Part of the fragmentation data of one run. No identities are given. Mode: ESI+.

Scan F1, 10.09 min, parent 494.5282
mz:98.9860 i:0.58, mz:190.9049 i:0.16, mz:200.2516 i:0.22, mz:242.2498 i:0.17, mz:270.2794 i:0.31, mz:279.1769 i:0.19, mz:284.2929 i:0.24, mz:291.7126 i:0.19, mz:415.2274 i:0.21, mz:435.3569 i:0.68, mz:437.2075 i:0.19, mz:447.2119 i:0.16, mz:451.3282 i:0.16, mz:457.3346 i:0.17, mz:489.8024 i:0.22, mz:491.7831 i:0.19, mz:492.3165 i:0.17, mz:494.5291 i:1.00

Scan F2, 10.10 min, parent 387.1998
mz:82.9427 i:0.04, mz:211.0778 i:0.05, mz:219.0431 i:0.03, mz:241.1071 i:0.03, mz:283.1505 i:0.03, mz:318.9883 i:0.04, mz:321.2329 i:0.03, mz:329.1495 i:0.04, mz:341.1939 i:0.14, mz:342.1938 i:0.09, mz:359.1968 i:0.04, mz:385.2160 i:0.05, mz:385.2560 i:0.43, mz:385.3045 i:0.06, mz:387.1984 i:1.00

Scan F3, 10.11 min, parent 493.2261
mz:85.1060 i:0.40, mz:158.9624 i:0.27, mz:166.0858 i:0.45, mz:175.1486 i:0.55, mz:281.1728 i:0.28, mz:295.7506 i:0.29, mz:298.8314 i:0.33, mz:305.8161 i:0.26, mz:324.1456 i:0.30, mz:325.1069 i:0.31, mz:338.1632 i:0.27, mz:351.2529 i:0.28, mz:373.2749 i:0.27, mz:435.3661 i:1.00, mz:477.8249 i:0.37, mz:490.3007 i:0.34, mz:491.3332 i:0.30, mz:493.2232 i:0.45

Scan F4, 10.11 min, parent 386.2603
mz:84.0455 i:0.81, mz:114.0916 i:0.38, mz:117.0891 i:0.49, mz:227.0821 i:0.51, mz:285.8141 i:0.40, mz:317.1951 i:0.47, mz:321.3075 i:0.53, mz:338.3473 i:0.53, mz:339.3440 i:0.89, mz:341.1625 i:0.38, mz:341.1988 i:1.00, mz:346.2317 i:0.47, mz:384.2128 i:0.74, mz:384.2672 i:0.34, mz:386.2576 i:0.55

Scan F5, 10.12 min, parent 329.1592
mz:90.9764 i:0.07, mz:151.1476 i:0.09, mz:165.1104 i:0.12, mz:172.9104 i:0.07, mz:189.1322 i:0.08, mz:207.1166 i:0.10, mz:231.8611 i:0.08, mz:250.2574 i:0.06, mz:254.7289 i:0.06, mz:255.1277 i:0.09, mz:263.8840 i:0.06, mz:271.2262 i:0.07, mz:283.1479 i:0.16, mz:284.1172 i:0.08, mz:305.9660 i:0.05, mz:310.3204 i:0.06, mz:327.1598 i:0.06, mz:329.1558 i:1.00

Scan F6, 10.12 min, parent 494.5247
mz:98.9610 i:0.28, mz:98.9857 i:0.47, mz:255.2374 i:0.30, mz:267.1690 i:1.00, mz:270.2867 i:0.30, mz:282.1260 i:0.31, mz:283.1710 i:0.34, mz:303.1621 i:0.32, mz:326.8211 i:0.31, mz:336.8006 i:0.25, mz:339.2985 i:0.33, mz:400.7881 i:0.24, mz:435.3546 i:0.25, mz:457.3427 i:0.34, mz:471.7946 i:0.39, mz:479.3972 i:0.25, mz:491.8133 i:0.28, mz:492.3235 i:0.27

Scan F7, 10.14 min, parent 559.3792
mz:87.0444 i:0.18, mz:124.0900 i:0.09, mz:174.1384 i:0.05, mz:190.9052 i:0.10, mz:229.2249 i:0.05, mz:292.2250 i:0.05, mz:344.8867 i:0.06, mz:457.2845 i:0.07, mz:495.2869 i:0.06, mz:515.3157 i:0.10, mz:516.3197 i:0.05, mz:555.8751 i:0.08, mz:556.2485 i:0.05, mz:556.3970 i:0.08, mz:557.3748 i:0.07, mz:557.4375 i:0.07, mz:557.4964 i:0.13, mz:559.3785 i:1.00

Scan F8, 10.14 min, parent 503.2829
mz:134.0234 i:0.05, mz:135.9721 i:0.04, mz:274.1494 i:0.04, mz:308.0535 i:0.04, mz:400.2365 i:0.06, mz:437.1995 i:0.04, mz:445.3494 i:0.03, mz:457.2881 i:0.06, mz:458.2655 i:0.05, mz:464.9716 i:0.06, mz:475.2812 i:0.05, mz:501.3205 i:0.12, mz:501.3798 i:0.10, mz:503.2776 i:1.00

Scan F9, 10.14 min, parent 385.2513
mz:83.0525 i:0.20, mz:107.9666 i:0.22, mz:126.0500 i:0.13, mz:175.0737 i:0.14, mz:204.0832 i:0.12, mz:216.9236 i:0.21, mz:217.0840 i:0.11, mz:338.3286 i:0.11, mz:339.1952 i:0.22, mz:341.1436 i:0.20, mz:341.1998 i:0.30, mz:345.0142 i:0.13, mz:349.1879 i:0.11, mz:354.7517 i:0.19, mz:383.2794 i:0.86, mz:383.4357 i:0.13, mz:385.2541 i:1.00

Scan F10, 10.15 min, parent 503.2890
mz:187.1266 i:0.53, mz:265.2083 i:0.36, mz:336.2573 i:0.31, mz:363.1680 i:0.33, mz:399.2178 i:0.40, mz:412.2705 i:0.49, mz:437.0081 i:0.64, mz:442.4037 i:0.31, mz:454.7354 i:0.36, mz:457.2778 i:1.00, mz:458.1921 i:0.35, mz:459.2786 i:0.35, mz:483.3452 i:0.38, mz:500.3379 i:0.29, mz:500.9652 i:0.71, mz:501.2228 i:0.29, mz:501.2679 i:0.36, mz:501.3667 i:0.98

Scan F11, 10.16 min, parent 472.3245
mz:87.0485 i:0.70, mz:98.9849 i:0.52, mz:133.0869 i:0.36, mz:134.1014 i:0.36, mz:166.9545 i:0.50, mz:177.0970 i:1.00, mz:342.7974 i:0.36, mz:427.2640 i:0.48, mz:469.3073 i:0.34, mz:469.4745 i:0.48

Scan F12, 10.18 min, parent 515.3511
mz:80.0438 i:0.07, mz:98.9842 i:0.12, mz:133.0233 i:0.05, mz:158.9865 i:0.06, mz:169.1372 i:0.04, mz:255.9921 i:0.06, mz:270.3104 i:0.04, mz:411.2797 i:0.06, mz:457.2270 i:0.06, mz:469.2349 i:0.04, mz:469.3088 i:0.06, mz:499.1248 i:0.06, mz:513.2407 i:0.04, mz:513.3483 i:0.04, mz:513.3812 i:0.13, mz:513.4174 i:0.08, mz:513.5101 i:0.05, mz:515.3536 i:1.00

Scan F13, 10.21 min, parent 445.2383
mz:117.0900 i:0.06, mz:123.1118 i:0.05, mz:227.1203 i:0.03, mz:243.0843 i:0.03, mz:340.2236 i:0.05, mz:341.1657 i:0.04, mz:371.2195 i:0.06, mz:381.1926 i:0.04, mz:399.2404 i:0.16, mz:400.1920 i:0.03, mz:401.2455 i:0.04, mz:404.9793 i:0.03, mz:412.0626 i:0.04, mz:442.3213 i:0.03, mz:442.4448 i:0.03, mz:443.3011 i:0.23, mz:443.3318 i:0.37, mz:445.2405 i:1.00

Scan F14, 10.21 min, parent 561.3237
mz:87.0357 i:0.04, mz:124.0861 i:0.10, mz:125.0742 i:0.05, mz:139.0688 i:0.04, mz:247.8389 i:0.05, mz:281.2971 i:0.04, mz:282.2579 i:0.07, mz:282.2794 i:0.08, mz:310.3105 i:0.13, mz:311.3118 i:0.05, mz:477.8214 i:0.04, mz:515.2856 i:0.07, mz:515.3291 i:0.11, mz:545.6703 i:0.07, mz:554.3483 i:0.04, mz:559.3842 i:0.81, mz:559.5175 i:0.35, mz:561.3260 i:1.00

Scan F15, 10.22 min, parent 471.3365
mz:107.0850 i:0.06, mz:137.0059 i:0.05, mz:147.1132 i:0.06, mz:166.0931 i:0.07, mz:176.0657 i:0.04, mz:200.0386 i:0.05, mz:427.2697 i:0.08, mz:428.2681 i:0.07, mz:428.9597 i:0.05, mz:429.0272 i:0.05, mz:429.2453 i:0.05, mz:462.7249 i:0.05, mz:466.0851 i:0.05, mz:468.0558 i:0.06, mz:468.4094 i:0.06, mz:469.3070 i:0.05, mz:469.3464 i:0.06, mz:471.3302 i:1.00

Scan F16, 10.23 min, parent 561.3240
mz:87.0457 i:0.04, mz:117.9670 i:0.05, mz:124.0906 i:0.04, mz:138.0562 i:0.04, mz:139.1423 i:0.04, mz:180.9950 i:0.05, mz:191.0637 i:0.04, mz:226.9482 i:0.07, mz:426.2001 i:0.04, mz:457.2767 i:0.04, mz:475.2703 i:0.04, mz:515.3223 i:0.07, mz:516.3333 i:0.05, mz:555.4824 i:0.04, mz:559.2807 i:0.05, mz:559.3820 i:0.87, mz:559.5159 i:0.28, mz:561.3239 i:1.00

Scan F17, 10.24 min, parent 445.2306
mz:80.9515 i:0.19, mz:107.9668 i:0.10, mz:141.0770 i:0.12, mz:163.0035 i:0.22, mz:217.1154 i:0.17, mz:249.0359 i:0.21, mz:341.1881 i:0.23, mz:354.2450 i:0.16, mz:380.1958 i:0.09, mz:399.2267 i:0.33, mz:400.2455 i:0.23, mz:401.1997 i:0.19, mz:401.9936 i:0.16, mz:415.1254 i:0.13, mz:439.9883 i:0.14, mz:442.4076 i:0.14, mz:443.2955 i:0.48, mz:443.3366 i:1.00

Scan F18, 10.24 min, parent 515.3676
mz:148.9785 i:0.43, mz:152.0838 i:0.27, mz:175.1459 i:0.34, mz:291.1101 i:0.30, mz:318.7856 i:0.28, mz:360.9700 i:0.34, mz:380.9998 i:0.28, mz:385.2260 i:0.35, mz:469.3118 i:0.49, mz:469.3478 i:0.41, mz:470.3325 i:0.38, mz:476.9611 i:0.41, mz:495.2347 i:0.26, mz:508.1713 i:0.46, mz:512.5017 i:0.30, mz:513.3351 i:0.61, mz:513.3868 i:1.00, mz:513.4412 i:0.34

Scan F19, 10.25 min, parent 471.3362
mz:107.0826 i:0.05, mz:119.0865 i:0.08, mz:147.1157 i:0.05, mz:156.9897 i:0.07, mz:166.0534 i:0.04, mz:205.1577 i:0.05, mz:212.2366 i:0.04, mz:230.2160 i:0.03, mz:232.2415 i:0.03, mz:301.0560 i:0.03, mz:380.2877 i:0.04, mz:451.3315 i:0.05, mz:468.2292 i:0.03, mz:468.5205 i:0.09, mz:469.1539 i:0.04, mz:469.1993 i:0.04, mz:469.3191 i:0.04, mz:471.3297 i:1.00

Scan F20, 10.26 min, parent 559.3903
mz:87.0433 i:1.00, mz:124.0879 i:0.48, mz:147.1155 i:0.19, mz:163.1149 i:0.17, mz:190.8852 i:0.14, mz:196.1356 i:0.17, mz:299.1464 i:0.14, mz:399.2305 i:0.17, mz:411.2930 i:0.19, mz:473.2697 i:0.14, mz:476.9434 i:0.15, mz:515.3151 i:0.46, mz:539.0334 i:0.24, mz:556.5522 i:0.15, mz:557.2469 i:0.15, mz:557.2896 i:0.26, mz:557.3499 i:0.17, mz:557.3795 i:0.17

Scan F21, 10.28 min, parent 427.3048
mz:90.9735 i:0.03, mz:117.9756 i:0.08, mz:141.0544 i:0.06, mz:177.0901 i:0.06, mz:180.8819 i:0.04, mz:188.1152 i:0.06, mz:219.1324 i:0.04, mz:220.1050 i:0.06, mz:258.8867 i:0.04, mz:258.9588 i:0.04, mz:322.9192 i:0.04, mz:358.1548 i:0.04, mz:391.2007 i:0.03, mz:416.1679 i:0.04, mz:422.9247 i:0.03, mz:423.9415 i:0.05, mz:425.0675 i:0.05, mz:427.3024 i:1.00

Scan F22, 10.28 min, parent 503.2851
mz:133.9741 i:0.06, mz:168.0728 i:0.04, mz:264.9402 i:0.03, mz:283.1577 i:0.05, mz:299.1521 i:0.04, mz:327.1663 i:0.03, mz:337.1769 i:0.04, mz:339.2291 i:0.04, mz:353.2286 i:0.06, mz:395.2363 i:0.05, mz:399.1812 i:0.04, mz:437.1963 i:0.08, mz:443.4685 i:0.06, mz:457.2773 i:0.14, mz:458.2945 i:0.05, mz:501.2957 i:0.05, mz:501.3416 i:0.07, mz:503.2776 i:1.00

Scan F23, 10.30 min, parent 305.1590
mz:87.0464 i:0.08, mz:151.0088 i:0.10, mz:176.0790 i:0.09, mz:303.3184 i:0.10, mz:305.1579 i:1.00

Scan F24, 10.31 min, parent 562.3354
mz:90.0629 i:0.11, mz:125.0737 i:0.08, mz:183.1322 i:0.08, mz:281.2985 i:0.08, mz:282.2789 i:0.22, mz:292.1280 i:0.10, mz:310.2818 i:0.11, mz:443.1642 i:0.09, mz:457.2712 i:0.12, mz:517.3239 i:0.09, mz:531.3041 i:0.09, mz:559.1277 i:0.09, mz:559.3849 i:1.00, mz:559.5223 i:0.49, mz:559.8715 i:0.09, mz:560.3893 i:0.60, mz:560.5103 i:0.11, mz:562.3315 i:0.41

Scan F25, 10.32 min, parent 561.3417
mz:87.0419 i:0.07, mz:125.0876 i:0.07, mz:129.0730 i:0.08, mz:282.2794 i:0.07, mz:297.2374 i:0.07, mz:299.3055 i:0.08, mz:310.3099 i:0.16, mz:336.2209 i:0.08, mz:392.9532 i:0.07, mz:457.2784 i:0.08, mz:479.3291 i:0.15, mz:515.3300 i:0.26, mz:518.9821 i:0.10, mz:548.3358 i:0.08, mz:559.1417 i:0.07, mz:559.3828 i:1.00, mz:559.5205 i:0.55, mz:559.7786 i:0.07

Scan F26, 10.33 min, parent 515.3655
mz:84.0447 i:0.56, mz:98.9835 i:0.40, mz:117.0893 i:0.37, mz:133.0905 i:0.90, mz:206.8935 i:0.58, mz:269.2490 i:0.39, mz:304.8813 i:0.40, mz:353.2249 i:0.60, mz:360.1747 i:0.40, mz:401.2193 i:0.40, mz:411.2773 i:0.68, mz:451.0092 i:0.49, mz:467.3492 i:0.37, mz:497.3238 i:0.39, mz:512.3668 i:0.91, mz:512.4305 i:0.42, mz:513.3329 i:0.40, mz:513.3835 i:1.00

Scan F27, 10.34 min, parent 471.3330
mz:142.9346 i:0.04, mz:300.8903 i:0.07, mz:333.2383 i:0.04, mz:426.4063 i:0.05, mz:454.3187 i:0.04, mz:468.2725 i:0.04, mz:468.3062 i:0.04, mz:468.5343 i:0.05, mz:469.3271 i:0.13, mz:469.5497 i:0.05, mz:471.3304 i:1.00

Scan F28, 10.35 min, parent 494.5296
mz:87.0440 i:0.29, mz:107.9633 i:0.11, mz:142.9389 i:0.18, mz:151.1513 i:0.13, mz:187.0372 i:0.13, mz:234.8067 i:0.12, mz:279.1761 i:0.16, mz:283.2870 i:0.14, mz:297.1068 i:0.14, mz:303.8324 i:0.13, mz:317.1737 i:0.13, mz:427.1869 i:0.13, mz:437.2081 i:0.12, mz:457.3230 i:0.12, mz:477.2379 i:0.18, mz:492.5729 i:0.17, mz:492.9921 i:0.12, mz:494.5293 i:1.00

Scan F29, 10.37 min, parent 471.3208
mz:89.0611 i:0.47, mz:107.0859 i:1.00, mz:172.9760 i:0.53, mz:173.0222 i:0.42, mz:187.1121 i:0.47, mz:267.1521 i:0.37, mz:283.1753 i:0.58, mz:294.9547 i:0.79, mz:311.2943 i:0.51, mz:353.2548 i:0.47, mz:366.9904 i:0.91, mz:404.9472 i:0.70, mz:430.9829 i:0.56, mz:468.3065 i:0.49, mz:469.2699 i:0.56, mz:469.3368 i:0.49, mz:469.5288 i:0.60, mz:469.5521 i:0.60

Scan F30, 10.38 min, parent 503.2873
mz:287.0887 i:0.06, mz:319.1271 i:0.05, mz:336.2785 i:0.08, mz:369.3371 i:0.04, mz:399.2353 i:0.05, mz:411.2744 i:0.04, mz:422.9557 i:0.08, mz:437.1955 i:0.05, mz:438.1846 i:0.05, mz:457.2887 i:0.32, mz:458.2783 i:0.05, mz:485.3446 i:0.04, mz:500.4086 i:0.05, mz:501.2633 i:0.05, mz:501.3438 i:0.14, mz:503.2824 i:1.00

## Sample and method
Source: Homo sapiens
Acquired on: maXis
Study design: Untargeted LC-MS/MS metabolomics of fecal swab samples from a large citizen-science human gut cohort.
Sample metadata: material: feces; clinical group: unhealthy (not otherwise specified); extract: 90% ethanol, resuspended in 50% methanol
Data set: AmericanGut3K dataset
MassIVE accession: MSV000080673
